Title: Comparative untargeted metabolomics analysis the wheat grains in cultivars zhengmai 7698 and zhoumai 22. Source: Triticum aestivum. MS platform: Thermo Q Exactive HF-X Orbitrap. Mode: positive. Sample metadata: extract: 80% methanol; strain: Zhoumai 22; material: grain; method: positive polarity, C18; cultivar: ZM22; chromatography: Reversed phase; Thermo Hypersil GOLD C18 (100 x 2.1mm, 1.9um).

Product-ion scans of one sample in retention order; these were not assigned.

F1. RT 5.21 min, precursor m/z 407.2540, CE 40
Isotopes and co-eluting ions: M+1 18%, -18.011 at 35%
strong (>30%): 70.0658 72.0814 371.2323 389.2435 407.2577
medium (5-30%): 69.0704 79.0547 81.0705 91.0546 105.0700 107.0491 109.0649 115.0503 124.0395 130.0648 132.0807 187.0890 203.0823 204.1021 221.1301 246.1242 274.1181 283.1305 353.2213 354.2050 372.2216 390.1444 390.2428

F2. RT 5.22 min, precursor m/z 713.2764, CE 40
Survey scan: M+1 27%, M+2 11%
strong (>30%): 146.0601 188.0707 205.0975 213.9750
medium (5-30%): 118.0653 144.0805 213.9489 300.9491
weak (<5%): 70.0659 185.0813

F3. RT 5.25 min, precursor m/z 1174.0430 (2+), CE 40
strong (>30%): 221.5508 300.9117 300.9700
medium (5-30%): 162.1827 172.6570 181.0349 182.1128 221.5287 301.0324 375.5106 561.9805 703.2360 712.0325 838.2393 1250.6241 1355.4114

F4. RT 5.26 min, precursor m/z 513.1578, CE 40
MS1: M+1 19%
strong (>30%): 513.1572
weak (<5%): 57.0151 57.0187 70.0655 109.0282 146.0602 188.0708 205.0969 215.9287 323.0904

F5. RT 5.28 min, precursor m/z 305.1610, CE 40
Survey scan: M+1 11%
strong (>30%): 70.0657 112.0871 305.1587
medium (5-30%): 145.0284 177.0547

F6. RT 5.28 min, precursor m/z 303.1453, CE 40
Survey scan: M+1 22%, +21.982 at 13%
strong (>30%): 127.0979 145.0283 177.0546 303.1441
medium (5-30%): 110.0715 117.0336 149.0598 213.9031 227.0817 243.1129 285.1344
weak (<5%): 69.0454 84.0449 126.0900 161.0825

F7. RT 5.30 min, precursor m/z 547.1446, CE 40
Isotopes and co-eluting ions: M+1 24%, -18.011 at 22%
strong (>30%): 121.0285 295.0601 307.0604 321.0758 325.0708 333.0759 337.0703 349.0704 351.0863 361.0693 379.0811 391.0811 409.0916 427.1026 433.0914 469.1130 481.1127 499.1234 511.1234 529.1335 547.1411
medium (5-30%): 203.0341 308.0678 309.0752 335.0915 363.0859 403.0814 451.1022

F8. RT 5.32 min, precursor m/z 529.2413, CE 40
strong (>30%): 295.0603 307.0603 321.0759 349.0698 361.0699 379.0807 391.0808 409.0916 427.1025 511.1231
medium (5-30%): 121.0286 188.0707 203.0341 309.0755 325.0703 333.0760 335.0915 337.0703 345.0760 347.0924 363.0861 373.0690 397.0922 415.0814 433.0915 445.0933 481.1127 493.1130

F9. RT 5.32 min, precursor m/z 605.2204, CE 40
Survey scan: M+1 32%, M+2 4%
strong (>30%): 605.2203
weak (<5%): 70.0658 81.0342 84.0815 177.0551 188.0721 205.0467 300.9513 358.1466 385.8967 397.1253 450.9032 488.2158 569.7601 587.3232

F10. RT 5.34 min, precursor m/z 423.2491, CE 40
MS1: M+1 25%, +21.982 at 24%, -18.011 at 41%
strong (>30%): 70.0658 72.0814 387.2279 405.2386 423.2463
medium (5-30%): 68.0500 79.0545 81.0338 86.0967 87.0918 88.0764 91.0546 93.0702 95.0494 105.0700 109.0647 117.0698 121.0648 147.0800 161.0596 204.1016 251.1391 255.1376 283.1322 300.9699 340.1906 369.2166 370.2040

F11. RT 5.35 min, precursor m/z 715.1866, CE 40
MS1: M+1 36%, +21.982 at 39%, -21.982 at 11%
strong (>30%): 151.0390 214.1744 553.1320 715.1785
medium (5-30%): 214.2005 300.9797 307.0610 313.0907 325.0706 391.0809

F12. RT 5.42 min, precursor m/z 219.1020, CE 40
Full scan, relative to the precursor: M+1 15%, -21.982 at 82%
strong (>30%): 174.0677 189.0911 219.0995
medium (5-30%): 115.0524 129.0681 131.0473 131.0856 141.0699 144.0571 145.0647 157.0649 158.0728 159.0804 160.0525 160.0755 169.0644 173.0598 175.0755 186.0677 187.0755 191.1059 201.0563 201.0911 202.0863
weak (<5%): 91.0525 128.0622 159.0448 170.0733

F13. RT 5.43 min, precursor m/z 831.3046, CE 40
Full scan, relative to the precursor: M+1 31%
strong (>30%): 189.0520 205.0473 831.3038
medium (5-30%): 175.0390 185.0431 207.0662 218.0568 219.0629 232.0704 233.0783 300.9583 381.1152 395.1321 427.1355 442.1593 455.1677 669.2496
weak (<5%): 70.0656 124.0391 249.0734 301.0723 343.0813 746.0508

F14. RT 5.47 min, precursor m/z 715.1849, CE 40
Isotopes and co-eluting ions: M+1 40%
strong (>30%): 553.1316 715.1810
medium (5-30%): 300.9547
weak (<5%): 70.0655 109.0284 124.0392 151.0391 268.0782 395.1297 554.1318 633.1513

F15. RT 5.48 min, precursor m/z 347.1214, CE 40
strong (>30%): 301.1257
medium (5-30%): 185.0785 203.0527 285.1300 302.1284
weak (<5%): 185.0426

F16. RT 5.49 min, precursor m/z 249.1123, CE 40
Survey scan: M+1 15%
strong (>30%): 249.1113
medium (5-30%): 129.0699 131.0855 157.0648 159.0804 170.0726 187.0754 189.0909 204.0783
weak (<5%): 91.0547 115.0542 117.0701 128.0620 133.0647 141.0697 142.0778 143.0857 144.0569 145.0647 161.0598 161.0960 171.0802 173.0596 175.0752 189.0549 203.0705 216.0774 231.1015

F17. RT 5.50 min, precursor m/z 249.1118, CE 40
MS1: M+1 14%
strong (>30%): 249.1113
medium (5-30%): 129.0701 131.0856 159.0806 187.0755 204.0783
weak (<5%): 91.0547 115.0544 117.0703 128.0623 133.0650 141.0698 142.0778 143.0857 144.0569 145.0650 157.0650 161.0599 161.0961 170.0726 171.0804 173.0599 175.0751 189.0552 189.0909 203.0704 216.0777 231.1010

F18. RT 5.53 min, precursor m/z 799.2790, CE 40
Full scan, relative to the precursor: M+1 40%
strong (>30%): 799.2770
medium (5-30%): 175.0370 351.1043 365.1208 425.1212 440.1437 637.2245
weak (<5%): 72.0769 185.0419 189.0528 205.0472 207.0660 219.0634 300.9698 381.1153 553.1298 625.2513

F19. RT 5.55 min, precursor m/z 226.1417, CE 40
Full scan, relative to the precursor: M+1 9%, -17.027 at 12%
strong (>30%): 194.1151 226.1411

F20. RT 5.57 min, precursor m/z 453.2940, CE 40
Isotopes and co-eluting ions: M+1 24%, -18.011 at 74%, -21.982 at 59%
strong (>30%): 453.2955
weak (<5%): 70.0657 107.0493 127.0847 300.9687 321.2034 325.1748 327.1913 337.1985 379.0815 407.0754 435.0717 435.2814

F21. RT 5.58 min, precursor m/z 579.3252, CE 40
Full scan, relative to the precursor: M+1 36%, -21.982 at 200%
strong (>30%): 271.0599 579.3235
medium (5-30%): 167.0704 272.0634 433.1129 463.2286
weak (<5%): 70.0657 72.0814 85.0289 181.0499 214.9071 399.2644 399.3206 417.2715 417.3316 561.3026

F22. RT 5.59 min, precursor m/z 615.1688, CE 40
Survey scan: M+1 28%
strong (>30%): 391.0998 615.1637
weak (<5%): 191.0703 235.0588 247.0578 277.0706 300.9668

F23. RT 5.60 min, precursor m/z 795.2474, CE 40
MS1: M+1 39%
strong (>30%): 189.0523 751.2568 795.2456
medium (5-30%): 300.9685 391.1002 710.4766 751.1125 752.2605
weak (<5%): 175.0370 202.0609 215.0687 364.9590 383.1480 469.7619 527.1519 557.1595

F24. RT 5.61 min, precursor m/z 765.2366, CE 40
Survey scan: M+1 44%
strong (>30%): 721.2466 765.2354
medium (5-30%): 159.0420 189.0532 215.0685 300.9647 710.2571 710.4001 722.2504
weak (<5%): 307.2272

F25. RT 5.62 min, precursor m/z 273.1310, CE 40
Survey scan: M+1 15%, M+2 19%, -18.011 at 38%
strong (>30%): 273.1322
weak (<5%): 55.0550 56.9657 67.0550 69.0705 79.0550 81.0707 86.0606 91.0548 93.0707 95.0860 105.0703 114.0555 117.0701 119.0864 121.0651 131.0862 142.0507 145.1014 147.0448 149.0607 153.0701 160.0613 181.0657 198.0698 213.0928 241.0881 259.0861

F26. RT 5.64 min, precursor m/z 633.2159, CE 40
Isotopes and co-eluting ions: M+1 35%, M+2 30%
strong (>30%): 633.2156
medium (5-30%): 439.1373 601.1875
weak (<5%): 70.0656 121.0297 121.0887 167.0708 185.0426 205.0477 225.0537 300.9247 300.9801 409.1240 440.1441 471.1622

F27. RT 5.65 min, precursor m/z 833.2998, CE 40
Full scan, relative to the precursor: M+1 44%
strong (>30%): 175.0365 833.2952
medium (5-30%): 205.0472 214.1879 214.2140 300.9752 455.1653
weak (<5%): 189.0515 218.0554 415.1335 439.1375 453.1531

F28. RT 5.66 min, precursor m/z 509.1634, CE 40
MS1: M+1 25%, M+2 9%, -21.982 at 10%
strong (>30%): 289.0527 509.1600
medium (5-30%): 245.0638
weak (<5%): 70.0653 203.0528 300.9724 465.1698

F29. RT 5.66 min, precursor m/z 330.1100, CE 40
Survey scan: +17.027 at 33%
strong (>30%): 208.0521 315.0863 330.1093
medium (5-30%): 169.0837 185.0423 203.0528 236.0466 254.0571 269.0807 272.0680 316.0906
weak (<5%): 215.0122 240.0416 257.0451 271.0961 282.0517 287.0909 300.0625

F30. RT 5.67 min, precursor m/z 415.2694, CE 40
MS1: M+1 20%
strong (>30%): 70.0657 72.0813 167.0696 181.0493 299.1599 327.2137 355.2445 379.2954 397.2494 397.3064
medium (5-30%): 107.0494

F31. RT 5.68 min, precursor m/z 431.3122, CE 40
strong (>30%): 299.1613 413.2418
medium (5-30%): 70.0658 209.0896 214.2562 317.1724 327.1571 345.1664 361.2103 395.2893 413.3006 414.2429

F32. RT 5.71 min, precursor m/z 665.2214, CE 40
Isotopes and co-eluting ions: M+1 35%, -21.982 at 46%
strong (>30%): 665.2194
medium (5-30%): 167.0707 401.1208 425.1199 440.1449 441.1523
weak (<5%): 70.0658 73.9101 73.9152 173.0605 177.0538 181.0501 189.0530 217.0479 231.0633 247.0590 287.0884 300.9805 371.1110 381.3059 399.3212 417.3331 579.3232 621.3369 634.1995 635.2113 647.3680

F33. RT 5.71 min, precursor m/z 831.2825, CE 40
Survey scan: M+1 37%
strong (>30%): 175.0366 831.2787
medium (5-30%): 205.0477 300.9688 439.1330 441.1503 453.1503 467.1706 483.1625 636.2175 710.4968
weak (<5%): 133.0399 527.3004

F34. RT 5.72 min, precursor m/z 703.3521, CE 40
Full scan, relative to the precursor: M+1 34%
strong (>30%): 703.3517
medium (5-30%): 214.0459 214.0715 300.9582 541.2983 641.3488
weak (<5%): 111.0803 185.0424 202.1544 203.0516 239.7689 361.2358 379.2469 437.2939 461.2880 479.2970 498.8299 523.2859 575.6201 579.3485 601.3300

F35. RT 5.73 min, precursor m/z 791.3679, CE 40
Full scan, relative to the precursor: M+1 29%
strong (>30%): 215.9486 791.3681
medium (5-30%): 145.0656 185.0427 227.0529 245.0631 289.0533 300.9557 311.2229 363.2515 463.3032 525.3030 543.3154 589.2953 729.3557 747.3726
weak (<5%): 87.9314 135.0819 167.0706 235.9183 261.7190 265.7892 646.1699

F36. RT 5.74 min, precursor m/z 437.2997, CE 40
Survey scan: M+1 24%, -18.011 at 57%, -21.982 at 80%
strong (>30%): 437.2989
weak (<5%): 70.0658 147.0448 253.1519 305.2099 321.2045 419.2934

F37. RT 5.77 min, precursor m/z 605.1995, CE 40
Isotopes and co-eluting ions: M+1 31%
strong (>30%): 605.1986
medium (5-30%): 300.9537 410.1333
weak (<5%): 70.0655 77.8740 177.0528 181.0488 201.0522 252.0244 298.0081 371.1114 395.1074 408.1189 409.1251 411.1393 528.7746

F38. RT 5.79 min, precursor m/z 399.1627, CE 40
strong (>30%): 399.1645
medium (5-30%): 72.0814 215.0433 237.1105 311.2198 339.2505 381.3132

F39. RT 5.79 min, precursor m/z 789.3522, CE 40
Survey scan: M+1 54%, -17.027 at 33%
strong (>30%): 789.3508
medium (5-30%): 85.0290 185.0423 245.0645 289.0540 300.9678 361.2351 379.2455 461.2881 481.2669 523.2870 541.3005 583.3085 745.3566 771.3382
weak (<5%): 56.9496 105.9707 195.9681

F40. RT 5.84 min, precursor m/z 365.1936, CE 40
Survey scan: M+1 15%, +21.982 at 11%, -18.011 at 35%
strong (>30%): 365.1937
weak (<5%): 55.0548 64.9781 67.0548 69.0703 70.0657 72.0813 81.0702 91.0549 93.0701 95.0495 95.0857 105.0704 107.0855 109.0656 109.1017 119.0858 185.0419 203.0528 251.1270 273.1853 277.1411 300.9758 333.1660 347.1819 348.2921

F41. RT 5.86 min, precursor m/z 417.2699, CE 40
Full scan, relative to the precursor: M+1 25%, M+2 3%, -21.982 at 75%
strong (>30%): 417.2757
medium (5-30%): 167.0703 181.0496
weak (<5%): 70.0658 107.0495 123.0439 145.0652 168.0738 173.0597 191.0705 219.0329 233.0808 301.1773 387.1430 399.2618 399.3214

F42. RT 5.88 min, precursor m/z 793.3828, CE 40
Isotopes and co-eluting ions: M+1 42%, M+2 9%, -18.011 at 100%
strong (>30%): 527.3186 793.3822
medium (5-30%): 185.0420 245.0632 289.0537 300.9644 365.2664 383.2785 465.3165 545.3317 710.3148 749.3917
weak (<5%): 110.1239 124.9081 452.0830 488.9646 509.3061 710.6766

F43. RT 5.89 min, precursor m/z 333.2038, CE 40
strong (>30%): 62.9825 64.9781 69.0706 79.0549 81.0706 91.0547 93.0705 95.0496 95.0859 98.9755 105.0702 107.0852 119.0488 119.0858 121.1009 135.0800 137.0598 145.1016 167.0717 175.0392 177.0553 207.0659 233.1155 245.1156 301.1060 315.1576 315.1978 324.1528

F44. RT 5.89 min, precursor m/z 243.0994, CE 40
strong (>30%): 229.0744
medium (5-30%): 56.9655 172.0868 198.0662 199.0642 211.0637 216.0767 217.0753
weak (<5%): 181.0531 183.0688 187.1120 201.0799 230.0764

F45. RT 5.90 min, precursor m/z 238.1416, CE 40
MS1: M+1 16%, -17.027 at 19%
strong (>30%): 238.1414
weak (<5%): 69.0702 81.0702 91.0543 93.0700 95.0858 109.1013 121.1011 175.0393 197.0122 207.0652 207.1003 221.0806 225.0427 227.0220

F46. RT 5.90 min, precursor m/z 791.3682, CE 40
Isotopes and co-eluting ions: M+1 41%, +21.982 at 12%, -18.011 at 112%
strong (>30%): 791.3667
medium (5-30%): 109.0655 185.0432 245.0640 289.0543 300.9540 363.2506 381.2602 463.3023 525.3003 543.3137 747.3754
weak (<5%): 234.2388 246.0639 338.0321

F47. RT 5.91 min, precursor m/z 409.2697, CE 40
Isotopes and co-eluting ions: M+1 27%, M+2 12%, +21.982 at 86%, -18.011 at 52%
strong (>30%): 70.0658 391.2589 409.2681
medium (5-30%): 71.0861 72.0815 88.0762 151.1118 171.0809 189.0911 204.1022 251.1395 287.1641 300.9655 344.2215 355.2388 373.2486 391.2089 392.2605
weak (<5%): 81.0704 87.0920 99.0810 105.0700 161.0966 234.1134 246.1494 269.1529 356.2227 374.2422

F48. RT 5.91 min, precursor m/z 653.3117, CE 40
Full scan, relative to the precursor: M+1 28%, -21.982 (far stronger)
strong (>30%): 104.9925 527.3192 609.3208
medium (5-30%): 62.9825 177.0145 185.0422 300.9549 345.2371 365.2658 467.2958 528.3229 549.3021 567.3127 653.3167
weak (<5%): 147.0033 405.2558

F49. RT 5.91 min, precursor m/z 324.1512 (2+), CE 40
strong (>30%): 69.0706 81.0705 93.0704 95.0496 95.0858 98.9757 109.0652 109.1016 158.9968 173.0124 215.9298 244.9974 307.0966
medium (5-30%): 55.0550 83.0862 107.0858 111.0806 112.9912 121.1016 123.1169 177.0076 191.0231 201.0067 265.0857 293.0797 306.2061 306.2501 324.1465

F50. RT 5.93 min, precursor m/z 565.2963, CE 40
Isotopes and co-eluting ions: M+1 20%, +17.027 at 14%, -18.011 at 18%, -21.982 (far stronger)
strong (>30%): 147.0028 565.2891
medium (5-30%): 62.9825 103.0134 104.9926 381.2610 421.2535 441.2806 483.2932
weak (<5%): 64.9777 145.0234 167.0701 207.0230 259.1623 277.1780 300.9554 361.2290 373.2320 385.2271 399.2686 403.2407 505.2707

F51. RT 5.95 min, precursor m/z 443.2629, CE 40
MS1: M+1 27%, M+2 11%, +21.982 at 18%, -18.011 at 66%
strong (>30%): 443.2612
weak (<5%): 55.0550 64.9781 70.0658 72.0813 81.0705 95.0861 119.0857 300.9577 351.2523 399.2726 411.2357 425.2535
